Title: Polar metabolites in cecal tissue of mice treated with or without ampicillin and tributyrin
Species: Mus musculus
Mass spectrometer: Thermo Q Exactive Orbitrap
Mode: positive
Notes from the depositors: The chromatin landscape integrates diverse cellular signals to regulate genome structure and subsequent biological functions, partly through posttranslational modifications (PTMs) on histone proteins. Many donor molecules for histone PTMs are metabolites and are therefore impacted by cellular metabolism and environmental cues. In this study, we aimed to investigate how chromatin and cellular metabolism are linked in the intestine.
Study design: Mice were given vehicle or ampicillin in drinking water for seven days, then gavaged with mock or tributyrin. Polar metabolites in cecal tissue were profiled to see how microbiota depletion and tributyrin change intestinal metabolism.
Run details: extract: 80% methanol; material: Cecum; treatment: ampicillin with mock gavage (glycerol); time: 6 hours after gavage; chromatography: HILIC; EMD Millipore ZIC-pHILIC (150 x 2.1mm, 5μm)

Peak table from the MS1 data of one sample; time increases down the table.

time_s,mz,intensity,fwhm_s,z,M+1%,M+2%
622,155.106,9.9e4,94,-,-,-
622,110.071,5.8e4,69,-,-,-
622,186.149,5.6e4,31,-,-,-
622,105.067,4.9e4,10,-,-,-
622,187.133,4.7e4,36,-,-,-
622,182.165,4.6e4,21,-,-,-
622,149.023,4.5e4,25,-,-,-
622,222.149,4.2e4,25,-,-,-
623,471.137,1.0e5,21,1,23,9
624,186.076,3.8e5,57,-,-,-
624,102.128,3.7e5,21,-,-,-
624,61.011,2.8e5,8,-,-,-
624,103.086,1.7e5,65,-,-,-
624,209.068,1.3e5,44,-,-,-
624,219.134,9.6e4,13,-,-,-
624,87.055,7.4e4,34,-,-,-
624,261.121,6.8e4,63,-,-,-
624,113.071,6.0e4,40,-,-,-
624,115.050,5.9e4,17,-,-,-
624,179.131,5.9e4,10,-,-,-
624,131.118,5.2e4,32,-,-,-
624,154.097,5.0e4,10,-,-,-
624,74.023,4.8e4,8,-,-,-
626,166.107,3.5e5,21,-,-,-
626,87.026,1.5e5,15,-,-,-
626,117.102,1.0e5,75,-,-,-
626,60.057,7.2e4,11,-,-,-
626,261.056,7.1e4,23,-,-,-
626,215.094,6.9e4,34,-,-,-
626,307.122,4.2e4,8,-,-,-
627,451.230,4.9e4,23,1,20,-
628,201.052,2.6e5,19,-,-,-
628,245.149,1.4e5,29,-,-,-
628,132.081,7.5e4,15,-,-,-
628,127.015,5.7e4,15,-,-,-
628,85.028,5.3e4,8,-,-,-
628,158.076,5.1e4,15,-,-,-
630,155.069,4.8e5,17,-,-,-
630,152.070,2.9e5,23,-,-,-
630,83.060,2.8e5,25,-,-,-
630,153.057,1.8e5,17,-,-,-
630,135.044,1.8e5,21,-,-,-
630,157.071,1.1e5,19,-,-,-
630,134.031,9.8e4,13,-,-,-
630,130.122,9.7e4,54,-,-,-
630,146.060,7.9e4,17,-,-,-
630,223.034,7.3e4,17,-,-,-
630,201.039,6.6e4,11,-,-,-
630,278.223,6.4e4,69,-,-,-
630,217.118,6.3e4,15,-,-,-
630,87.100,5.7e4,21,-,-,-
630,132.077,5.5e4,34,-,-,-
630,111.059,5.0e4,10,-,-,-
630,417.245,4.9e4,11,-,-,-
632,190.012,5.3e5,15,-,-,-
632,151.058,5.2e5,15,-,-,-
632,158.068,5.2e5,17,-,-,-
632,174.039,2.8e5,17,-,-,-
632,227.079,2.0e5,15,-,-,-
632,151.055,1.9e5,17,-,-,-
632,99.055,1.7e5,105,-,-,-
632,147.076,1.3e5,31,-,-,-
632,371.148,1.0e5,19,-,-,-
632,159.092,9.9e4,13,-,-,-
632,60.057,9.2e4,10,-,-,-
632,155.075,8.5e4,17,-,-,-
632,280.139,7.8e4,25,-,-,-
632,130.065,7.6e4,11,-,-,-
632,267.059,7.5e4,13,-,-,-
632,117.066,6.7e4,50,-,-,-
632,388.189,6.6e4,13,-,-,-
632,150.118,6.0e4,17,-,-,-
632,157.078,5.9e4,11,-,-,-
632,426.187,5.6e4,15,-,-,-
632,409.187,5.5e4,11,-,-,-
632,262.051,5.3e4,29,-,-,-
632,455.167,8.4e4,34,1,19,5
632,460.149,4.6e4,17,1,15,-
634,243.053,6.0e5,17,1,11,10
634,194.117,5.2e5,33,-,-,-
634,104.107,4.3e5,15,-,-,-
634,72.986,4.2e5,17,-,-,-
634,251.054,2.6e5,36,-,-,-
634,188.054,2.3e5,15,-,-,-
634,107.065,1.4e5,15,-,-,-
634,204.028,1.4e5,15,-,-,-
634,361.146,1.3e5,15,-,-,-
634,249.061,1.2e5,17,-,-,-
634,416.184,9.8e4,15,-,-,-
634,245.082,9.6e4,32,-,-,-
634,191.085,7.9e4,17,-,-,-
634,105.067,7.9e4,13,-,-,-
634,178.123,6.5e4,25,-,-,-
634,107.070,6.5e4,36,-,-,-
634,124.059,5.6e4,55,-,-,-
634,63.017,5.4e4,23,-,-,-
634,342.202,4.9e4,19,-,-,-
634,149.998,4.9e4,17,-,-,-
634,103.058,4.5e4,15,-,-,-
634,76.076,4.4e4,48,-,-,-
636,134.081,4.9e5,40,-,-,-
636,194.022,1.1e5,25,-,-,-
636,230.186,7.3e4,13,-,-,-
636,142.123,6.5e4,55,-,-,-
636,120.081,4.6e4,19,-,-,-
636,483.163,8.4e4,21,1,23,7
638,135.101,2.8e5,182,-,-,-
638,178.144,1.3e5,10,-,-,-
638,265.035,8.7e4,17,-,-,-
638,262.068,7.6e4,19,-,-,-
638,253.122,7.4e4,21,-,-,-
638,277.095,6.5e4,55,-,-,-
638,159.149,6.0e4,17,-,-,-
638,260.197,5.5e4,13,-,-,-
638,103.050,4.8e4,25,-,-,-
638,186.149,4.5e4,17,-,-,-
638,209.996,4.5e4,23,-,-,-
638,467.189,1.0e5,17,1,24,-
638,678.276,8.9e4,19,1,31,9
640,148.133,5.8e5,12,1,11,-
640,213.123,4.1e5,50,1,10,-
640,273.048,1.7e5,15,-,-,-
640,148.060,1.7e5,17,-,-,-
640,219.097,1.6e5,13,-,-,-
640,175.023,1.5e5,17,-,-,-
640,176.128,1.4e5,19,-,-,-
640,244.111,1.3e5,17,-,-,-
640,190.996,1.3e5,19,-,-,-
640,246.095,1.3e5,17,-,-,-
640,113.107,8.8e4,13,-,-,-
640,140.082,7.8e4,69,-,-,-
640,129.102,6.0e4,17,-,-,-
640,200.164,4.7e4,17,-,-,-
642,123.055,6.3e5,15,-,-,-
642,196.097,8.6e4,15,-,-,-
642,257.074,8.6e4,19,-,-,-
642,106.050,7.6e4,13,-,-,-
642,201.087,6.2e4,15,-,-,-
642,91.095,5.0e4,27,-,-,-
642,228.123,4.5e4,10,-,-,-
642,120.102,4.4e4,19,-,-,-
642,631.123,3.1e5,12,1,25,4
642,479.089,7.6e4,12,1,17,4
643,252.048,2.9e5,38,-,-,-
643,220.105,2.2e5,15,-,-,-
643,154.134,1.6e5,19,-,-,-
643,153.041,1.5e5,19,-,-,-
643,143.081,1.3e5,38,-,-,-
643,236.073,1.1e5,38,-,-,-
643,144.149,1.0e5,23,-,-,-
643,212.978,9.1e4,13,-,-,-
643,124.039,8.6e4,54,-,-,-
643,116.126,8.6e4,27,-,-,-
643,216.066,7.4e4,25,-,-,-
643,102.066,7.4e4,80,-,-,-
643,242.102,5.7e4,15,-,-,-
643,138.066,5.1e4,46,-,-,-
643,188.103,4.8e4,17,-,-,-
643,62.060,4.7e4,17,-,-,-
645,236.080,1.7e5,17,-,-,-
645,315.158,1.5e5,59,-,-,-
645,168.065,1.3e5,48,-,-,-
645,341.174,1.3e5,15,1,18,-
645,197.004,9.3e4,12,-,-,-
645,303.071,8.8e4,13,-,-,-
645,232.040,8.3e4,36,-,-,-
645,105.067,5.6e4,8,-,-,-
645,131.083,5.1e4,10,-,-,-
645,192.050,4.5e4,8,-,-,-
645,228.952,4.3e4,10,-,-,-
647,106.086,1.9e5,105,-,-,-
647,265.154,1.6e5,15,-,-,-
647,74.023,1.5e5,29,-,-,-
647,78.956,8.1e4,17,-,-,-
647,162.112,4.3e4,21,-,-,-
647,277.130,4.2e4,13,-,-,-
649,160.108,2.9e5,12,-,-,-
649,215.139,1.3e5,19,-,-,-
649,237.112,1.2e5,19,-,-,-
649,146.165,5.7e4,46,-,-,-
649,174.076,5.3e4,17,-,-,-
649,94.929,5.2e4,15,-,-,-
649,155.118,4.7e4,27,-,-,-
649,81.045,4.6e4,29,-,-,-
649,160.133,4.3e4,10,-,-,-
649,423.182,4.3e4,12,-,-,-
650,473.218,1.6e5,27,1,23,4
651,64.016,1.2e5,40,-,-,-
651,192.123,6.6e4,13,-,-,-
651,243.095,5.6e4,12,-,-,-
651,144.927,5.4e4,13,-,-,-
651,262.091,4.7e4,12,-,-,-
651,128.953,4.7e4,12,-,-,-
651,62.982,4.4e4,13,-,-,-
653,144.982,5.8e5,103,-,-,-
653,276.126,2.9e5,17,-,-,-
653,83.060,2.6e5,10,-,-,-
653,146.980,2.5e5,103,-,-,-
653,175.058,1.8e5,12,-,-,-
653,164.037,1.8e5,13,-,-,-
